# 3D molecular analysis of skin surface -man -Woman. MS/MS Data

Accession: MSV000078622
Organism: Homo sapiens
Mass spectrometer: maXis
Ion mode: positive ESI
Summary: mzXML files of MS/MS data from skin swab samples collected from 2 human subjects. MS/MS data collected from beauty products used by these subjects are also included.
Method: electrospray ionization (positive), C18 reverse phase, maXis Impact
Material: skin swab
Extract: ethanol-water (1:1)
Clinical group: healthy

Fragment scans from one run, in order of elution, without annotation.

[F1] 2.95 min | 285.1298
109.057 207
123.114 226
134.065 163
152.066 202
164.076 221
167.062 183
169.983 211
181.047 192
196.121 235
219.171 187
223.202 211
231.138 187
233.163 211
241.029 235
246.041 274
259.134 183
261.047 159
265.162 202
266.223 240
269.175 259
283.152 331
285.129 999

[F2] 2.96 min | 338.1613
105.064 150
161.132 153
182.058 153
184.048 153
185.040 144
194.114 147
195.105 165
197.070 153
211.124 153
219.032 144
225.112 150
234.795 165
252.128 171
257.787 153
267.159 159
283.141 147
311.191 186
320.068 165
327.680 162
328.179 144
335.815 195
338.161 999

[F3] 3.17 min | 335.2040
123.118 249
129.053 219
136.989 180
181.862 253
190.112 214
211.077 210
227.058 219
230.150 214
231.023 236
241.301 223
243.054 154
247.085 197
250.160 197
259.169 167
263.121 159
275.161 176
298.217 159
299.153 167
305.098 167
317.063 180
320.218 197
335.201 999

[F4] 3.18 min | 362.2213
100.910 333
155.102 320
161.055 320
162.068 762
166.024 397
167.067 698
169.108 346
177.110 596
179.065 327
192.096 371
195.127 403
199.122 557
221.136 756
222.124 384
243.151 346
265.160 730
298.076 365
320.122 352
332.055 352
335.177 397
344.200 327
362.218 999

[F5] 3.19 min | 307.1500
84.114 48
107.046 59
184.083 50
188.888 8
200.087 88
204.079 60
206.085 75
210.073 52
237.042 48
239.234 64
245.882 64
265.101 49
277.891 67
287.183 31
289.122 49
289.156 50
291.095 46
291.146 60
305.135 139
307.151 999

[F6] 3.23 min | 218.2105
95.060 131
130.995 109
151.066 104
155.099 139
172.037 166
181.202 87
184.061 139
187.059 139
218.212 999

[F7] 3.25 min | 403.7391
133.076 267
166.086 267
176.022 251
184.140 251
209.079 294
210.104 256
232.125 289
287.176 326
298.169 294
319.189 427
324.111 353
333.184 289
349.228 353
367.207 320
369.216 256
373.211 347
384.235 272
393.249 289
395.223 999
395.727 427
396.227 283
403.734 256

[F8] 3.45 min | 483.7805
121.067 420
144.076 355
175.038 384
210.119 782
221.138 398
258.126 369
276.161 565
283.265 413
301.128 384
309.690 449
320.164 398
326.182 369
335.163 376
383.753 442
419.245 405
451.266 362
451.930 449
477.243 405
478.670 405
480.801 652
481.228 565
483.779 999

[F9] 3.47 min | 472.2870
143.114 588
151.042 611
157.103 566
170.173 488
186.943 710
220.118 533
221.141 588
224.163 533
265.166 999
267.091 488
272.169 488
275.065 511
277.086 555
305.144 488
409.217 577
449.889 633
459.265 744
463.270 522
464.135 721
465.916 588
469.195 544
470.286 544

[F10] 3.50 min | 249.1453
98.980 898
105.070 914
109.063 999
119.045 745
134.091 830
141.065 898
148.145 728
151.017 745
161.001 677
171.114 559
190.096 711
193.148 643
202.088 542
204.076 627
214.975 220
227.192 220
230.219 711
232.080 779
247.135 643
247.157 661

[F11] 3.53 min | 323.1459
107.042 143
129.033 146
151.108 130
155.102 143
163.114 153
170.992 170
182.053 127
200.025 206
208.130 133
220.112 143
223.140 143
257.115 140
263.122 120
271.158 153
283.258 127
285.274 143
291.149 123
307.156 117
321.162 233
321.233 117
321.269 120
323.148 999

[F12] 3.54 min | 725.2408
207.035 401
235.079 549
240.248 401
263.251 422
556.306 464
570.647 500
651.846 401
652.018 408
670.697 401
677.046 401
699.921 584
701.807 415
710.119 401
715.394 647
716.172 457
721.010 401
721.391 795
721.881 999
722.398 520
722.849 485
723.128 436
725.235 725

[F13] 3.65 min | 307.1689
105.064 292
107.045 563
115.050 236
123.112 200
131.047 999
141.022 312
145.056 236
147.072 220
173.096 241
175.099 246
187.107 246
188.117 277
193.162 220
213.138 328
221.066 210
244.116 215
271.211 230
273.177 241
284.169 230
292.159 230
305.207 277
307.165 584

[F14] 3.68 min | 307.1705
103.052 536
107.046 731
133.067 701
136.006 701
143.081 581
155.104 581
157.083 760
165.051 522
189.120 611
206.111 596
209.061 522
226.083 760
247.135 671
251.159 745
267.188 492
269.183 790
272.175 731
277.139 716
283.164 566
291.115 656
305.156 999
305.179 641

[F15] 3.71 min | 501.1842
117.065 114
134.088 75
137.092 87
189.109 86
223.077 84
240.134 91
245.131 78
261.159 84
279.177 98
292.121 84
298.121 80
327.174 84
348.162 84
415.176 80
441.152 999
442.155 359
443.153 134
447.237 123
455.265 95
488.212 84
496.412 114
499.245 87

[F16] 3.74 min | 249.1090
107.044 24
117.850 26
124.116 24
147.065 26
153.841 30
157.098 25
171.117 24
177.035 23
177.117 30
180.018 33
180.045 32
191.233 28
202.791 22
208.846 30
209.246 28
210.070 39
216.113 28
231.141 31
233.158 24
237.299 33
238.069 28
249.109 999

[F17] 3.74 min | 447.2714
124.076 178
133.083 321
141.164 185
155.096 485
167.072 182
177.111 999
188.104 203
198.795 210
199.122 485
221.137 442
243.155 478
249.107 189
251.124 185
280.172 207
287.174 203
288.130 282
299.091 189
309.190 260
405.230 196
411.238 350
428.278 178
445.258 225

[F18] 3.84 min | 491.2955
133.081 999
146.094 311
155.096 485
175.004 273
177.111 382
185.973 254
199.123 254
221.138 693
243.149 782
244.157 292
265.164 405
278.150 254
287.173 278
304.088 259
309.207 250
309.690 288
353.223 269
356.120 259
467.679 292
477.286 320
488.265 353
489.271 311

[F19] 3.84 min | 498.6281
133.089 574
138.126 383
155.097 432
177.110 390
199.118 631
210.122 560
213.794 446
221.136 999
227.123 375
232.132 418
243.148 730
265.159 702
279.840 368
298.169 375
326.067 368
338.882 609
358.919 446
383.180 383
397.261 475
400.166 390
431.099 368
496.958 645

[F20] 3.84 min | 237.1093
77.050 117
123.963 56
132.934 107
139.072 115
160.126 98
164.058 122
173.130 90
191.110 95
194.128 139
194.889 34
195.047 125
213.205 95
217.847 24
219.012 98
219.097 73
235.027 93
237.108 999

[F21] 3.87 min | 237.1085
110.977 161
134.128 158
138.154 115
151.081 215
156.062 140
164.101 68
166.972 136
177.111 175
179.183 197
189.090 193
218.088 132
219.100 111
219.168 97
233.088 168
237.111 999

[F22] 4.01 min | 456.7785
133.093 465
134.088 472
137.054 643
146.089 488
167.033 418
177.113 441
179.060 449
194.103 441
197.117 503
199.119 410
206.792 503
243.147 426
265.159 441
309.189 426
334.817 410
386.139 441
386.475 503
441.771 457
448.488 434
455.014 457
455.174 674
455.222 999

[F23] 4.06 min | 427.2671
102.057 142
125.054 148
136.045 151
137.087 171
144.102 142
145.111 171
155.092 171
175.075 192
179.106 168
179.991 145
205.084 157
217.100 168
245.078 163
256.211 145
265.149 171
289.088 133
319.143 139
324.137 139
363.207 154
412.185 148
425.244 145
427.268 999

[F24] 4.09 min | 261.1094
83.962 12
91.073 53
102.083 84
105.066 84
108.096 41
110.063 33
127.156 100
129.161 41
149.055 92
162.028 45
176.976 70
199.053 111
199.145 80
201.969 90
205.092 125
217.187 94
228.158 68
242.933 103
245.106 72
246.150 49
261.108 999

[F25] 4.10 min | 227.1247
93.112 110
113.020 110
124.121 165
125.087 106
127.103 179
130.995 135
141.036 212
142.883 124
153.069 190
155.144 128
162.028 161
167.098 146
174.079 183
175.070 168
177.048 150
181.044 187
184.102 157
207.063 128
209.078 121
209.122 102
223.184 179
227.123 999

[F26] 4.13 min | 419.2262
96.056 203
145.068 211
165.071 228
171.101 257
179.071 253
191.064 282
213.108 332
214.117 207
227.127 431
231.120 999
233.182 211
245.135 808
261.160 423
287.156 211
343.015 220
345.053 245
379.139 232
383.208 398
384.214 257
401.215 804
402.221 365
417.159 336

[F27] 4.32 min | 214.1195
85.109 388
111.038 65
117.091 316
128.987 288
135.009 316
137.101 251
177.904 194
196.866 295
214.119 999

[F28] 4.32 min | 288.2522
95.083 296
119.069 254
128.103 272
157.083 213
195.141 236
212.978 301
222.216 254
223.217 248
234.173 266
234.210 207
250.210 367
252.232 999
253.232 254
253.729 130
267.120 219
268.132 213
269.980 313
273.214 355
288.250 219

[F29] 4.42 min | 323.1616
123.041 170
137.052 202
139.039 137
158.955 101
189.139 170
205.189 179
209.105 87
216.091 280
223.092 188
247.245 192
269.157 225
271.027 73
281.045 174
285.278 156
287.200 220
289.187 440
305.161 147
321.173 188
321.222 243
323.162 999

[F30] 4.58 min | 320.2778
106.046 145
109.061 138
135.102 199
150.973 134
161.132 157
163.007 237
165.095 165
167.103 168
187.144 153
209.102 161
219.215 149
220.079 180
263.131 168
266.243 180
284.255 383
285.258 138
302.270 999
303.272 310
304.275 157
318.138 138
318.178 210
320.278 976

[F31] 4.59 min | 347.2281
160.083 559
175.144 480
193.126 599
226.217 986
227.120 573
227.216 666
229.088 746
231.129 693
267.221 666
286.991 413
287.199 666
288.206 466
289.214 480
292.199 653
309.210 653
311.138 546
329.243 573
330.302 413
331.197 506
345.159 493
345.197 759
345.278 999

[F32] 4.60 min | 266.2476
106.066 172
109.061 138
150.138 165
167.098 130
179.103 149
181.114 176
191.035 134
193.117 157
214.168 161
225.231 149
237.170 38
250.050 161
260.117 176
262.070 119
264.122 130
266.249 999

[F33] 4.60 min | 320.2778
120.059 178
136.108 258
153.123 197
169.981 220
189.090 202
237.219 178
239.117 230
241.199 169
250.170 188
283.191 244
284.267 230
286.213 188
293.173 230
302.268 999
303.162 197
303.252 169
303.279 220
305.133 202
305.210 281
318.247 216
318.276 258
320.281 347

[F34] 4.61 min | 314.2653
109.096 749
112.121 782
115.039 682
121.889 666
125.096 766
161.097 816
199.095 799
248.109 749
273.977 649
275.089 749
277.184 816
277.215 649
278.260 999
281.275 649
288.003 982
293.102 633
293.207 716
296.806 682
297.253 766
298.272 633
307.128 682
314.269 982

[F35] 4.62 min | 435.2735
99.060 93
143.069 89
147.041 91
155.094 156
203.148 103
203.855 131
209.077 110
210.812 114
221.132 98
223.122 114
275.148 89
277.172 105
280.175 140
293.206 93
374.181 114
411.216 89
415.156 114
417.722 93
425.235 131
433.212 112
433.255 280
435.270 999

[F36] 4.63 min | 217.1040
123.079 181
125.979 199
139.968 140
149.087 59
157.046 226
159.098 194
174.991 131
177.056 72
197.120 253
198.150 167
209.110 194
217.104 999

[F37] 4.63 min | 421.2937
139.014 363
149.087 260
151.997 322
155.978 267
157.016 260
196.119 349
199.120 287
203.065 280
210.104 342
249.154 370
257.078 329
273.102 260
290.949 274
321.173 260
365.183 438
369.966 308
401.233 308
403.274 329
404.212 260
419.250 999
419.275 807
421.287 890

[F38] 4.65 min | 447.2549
96.083 444
107.946 407
120.097 592
135.081 435
182.163 444
189.134 481
223.089 472
227.126 407
245.159 518
259.152 823
289.149 453
299.025 435
310.216 435
353.144 472
358.101 500
365.935 620
401.034 546
411.229 435
429.023 462
429.247 999
430.253 435
431.270 555

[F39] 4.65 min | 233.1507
91.052 296
118.023 365
118.094 83
125.094 420
192.134 289
195.795 379
233.147 999

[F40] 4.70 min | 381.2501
114.949 236
122.904 253
160.093 281
202.128 258
215.183 219
217.196 264
222.160 258
230.068 236
235.036 270
278.190 477
284.136 314
292.193 286
304.737 219
345.208 270
345.262 314
358.109 253
361.271 230
363.222 264
363.271 331
364.668 309
379.047 230
381.251 999

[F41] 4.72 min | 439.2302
157.943 300
177.111 373
209.148 313
237.112 260
257.158 293
267.120 280
272.201 293
279.090 260
283.157 300
318.283 273
324.161 340
344.665 286
354.233 320
356.232 313
376.061 313
388.139 320
399.091 333
399.262 280
436.276 626
436.400 346
437.241 400
439.232 999

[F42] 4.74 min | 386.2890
109.065 298
113.972 246
118.083 298
119.087 266
125.058 318
139.004 318
169.051 292
191.063 279
195.103 234
207.115 221
238.106 311
240.125 253
240.220 227
308.158 324
309.053 389
331.243 331
340.228 227
357.138 227
360.111 324
369.124 292
379.686 376
386.289 999

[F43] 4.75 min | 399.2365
128.958 266
134.109 344
157.091 260
166.027 292
189.126 311
211.011 324
211.135 266
227.128 311
240.233 292
257.247 253
297.263 260
337.129 305
353.181 246
355.207 227
356.153 272
379.264 246
380.261 214
388.257 350
389.686 234
397.181 221
397.224 331
399.240 999

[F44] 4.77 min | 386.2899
91.048 472
97.977 571
99.111 439
211.135 724
215.136 450
219.012 505
226.230 746
231.056 472
239.200 439
243.166 472
257.161 549
257.251 450
260.102 582
279.240 461
281.245 461
293.194 593
325.022 615
355.117 428
367.253 472
369.277 461
382.421 549
386.288 999

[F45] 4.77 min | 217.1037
105.056 381
124.039 259
125.988 288
132.975 244
153.064 374
154.055 431
161.003 244
187.117 201
204.079 323
217.105 999

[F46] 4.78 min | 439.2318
110.067 241
121.097 204
133.104 220
137.096 241
144.109 246
151.044 199
165.123 204
182.908 209
223.973 194
245.075 204
267.136 225
317.184 267
356.814 251
361.120 220
369.270 194
406.119 209
407.202 204
417.215 204
436.279 282
437.213 361
437.246 539
439.228 999

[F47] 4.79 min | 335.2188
179.068 143
185.137 193
205.052 143
209.050 168
230.026 160
233.160 155
236.218 160
241.069 168
244.860 176
247.132 151
263.060 193
272.205 147
273.184 210
279.067 151
309.182 168
316.284 756
316.670 285
317.283 218
319.367 151
325.168 147
333.210 189
335.219 999

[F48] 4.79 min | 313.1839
103.132 122
107.079 142
109.098 165
135.002 142
142.881 142
159.188 132
182.956 162
225.091 196
239.182 142
248.068 132
251.108 203
253.150 219
257.091 152
281.142 125
293.115 159
295.197 142
297.201 169
311.148 135
311.182 149
311.247 125
311.387 128
313.181 999

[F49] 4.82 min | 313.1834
112.988 333
135.038 404
141.088 357
149.094 357
169.872 309
171.098 484
172.102 357
183.107 357
197.190 365
209.142 388
242.176 333
243.125 317
259.079 230
263.235 301
267.198 325
271.260 293
278.147 484
279.216 293
280.265 999
298.273 412
311.145 262
311.222 238

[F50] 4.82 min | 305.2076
115.032 660
115.052 897
137.059 796
149.907 864
164.068 660
178.156 796
183.198 931
194.039 999
207.829 949
213.074 813
217.087 914
223.056 830
272.109 864
273.944 660
285.093 779
289.176 813
291.074 847
294.118 660
303.047 745
303.170 728
303.287 897
303.678 864

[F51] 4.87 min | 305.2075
95.054 357
119.030 270
137.024 270
145.090 292
155.107 335
169.079 335
184.021 379
207.061 335
232.089 299
243.178 299
245.187 277
249.082 372
249.896 350
253.086 299
261.146 408
262.135 438
263.134 321
267.172 379
285.183 277
301.097 270
303.124 292
305.208 999

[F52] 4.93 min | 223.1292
131.089 304
135.000 470
141.062 431
180.087 450
189.136 696
192.924 343
223.128 999

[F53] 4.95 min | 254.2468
113.096 215
119.087 273
131.082 308
134.121 279
183.791 221
185.113 226
189.161 238
195.016 273
201.158 267
214.005 290
223.175 285
224.244 145
236.235 244
238.149 232
252.280 203
254.247 999

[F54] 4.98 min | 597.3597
105.913 385
124.085 421
177.053 359
199.028 359
211.092 368
227.129 701
267.026 394
309.168 500
348.136 500
351.248 464
355.136 429
383.243 368
405.185 429
417.157 385
463.985 368
495.273 385
519.495 403
581.384 447
595.320 999
595.354 762
595.659 473
597.360 894

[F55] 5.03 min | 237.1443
86.980 173
95.021 195
99.050 173
100.964 184
109.100 184
143.103 184
146.041 195
151.113 150
156.038 218
157.151 23
188.975 90
193.071 146
193.118 154
206.097 199
215.095 146
217.084 173
217.184 68
220.074 101
237.141 999

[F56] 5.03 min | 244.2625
92.006 98
129.092 139
151.113 126
167.033 88
178.071 139
179.111 145
182.136 95
197.151 170
228.056 202
239.743 154
244.262 999

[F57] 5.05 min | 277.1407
105.068 64
118.057 58
120.077 44
127.110 52
139.108 58
155.102 60
189.849 57
191.044 44
196.244 53
210.217 62
211.150 53
216.112 71
219.204 39
221.150 33
225.061 36
233.109 57
235.021 47
237.100 45
248.094 34
275.131 48
275.161 36
277.140 999

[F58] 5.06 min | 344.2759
121.098 275
133.097 244
144.870 370
179.034 260
206.163 362
240.235 999
247.054 322
261.095 385
266.184 220
275.076 330
278.140 268
283.868 378
285.197 291
298.156 417
303.318 260
311.331 346
314.207 338
342.139 409
342.169 440
342.206 346
342.310 283
344.273 787

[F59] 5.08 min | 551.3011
84.043 285
177.111 369
209.154 268
231.123 268
277.142 333
292.680 321
310.219 291
322.122 285
335.189 274
349.204 303
410.188 274
434.258 309
438.223 345
471.189 309
510.503 303
527.481 285
531.311 363
548.368 315
549.170 309
549.269 274
549.318 416
549.368 999

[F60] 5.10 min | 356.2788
127.107 180
145.104 269
151.108 211
158.995 216
173.054 211
205.090 251
207.092 180
221.049 145
234.161 114
254.234 128
290.179 119
295.197 185
297.199 383
298.149 180
298.207 176
321.230 150
326.174 180
339.227 163
340.265 207
349.172 264
354.267 167
356.275 999

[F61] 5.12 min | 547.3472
82.899 343
107.083 379
193.104 416
195.139 394
217.136 394
237.109 343
261.247 357
285.189 321
293.170 445
319.694 423
341.205 335
345.220 335
349.169 321
369.229 350
387.238 999
509.322 379
511.340 539
526.502 372
527.001 321
544.759 547
545.254 897
545.323 328

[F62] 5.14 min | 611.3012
125.095 149
142.962 170
149.092 146
191.120 152
211.066 179
211.089 140
265.127 158
267.159 134
279.143 152
279.170 134
361.192 179
387.305 131
433.689 140
551.305 167
559.352 149
564.191 140
568.093 149
607.362 143
608.312 152
609.319 304
609.373 176
611.299 999

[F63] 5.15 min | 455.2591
131.144 222
135.118 200
178.148 294
202.156 228
231.026 283
242.301 228
275.148 211
291.207 200
299.156 222
305.248 305
315.686 222
324.136 244
336.220 200
337.224 211
352.090 289
390.743 266
393.229 266
406.717 272
413.286 200
453.234 194
453.327 261
455.262 999
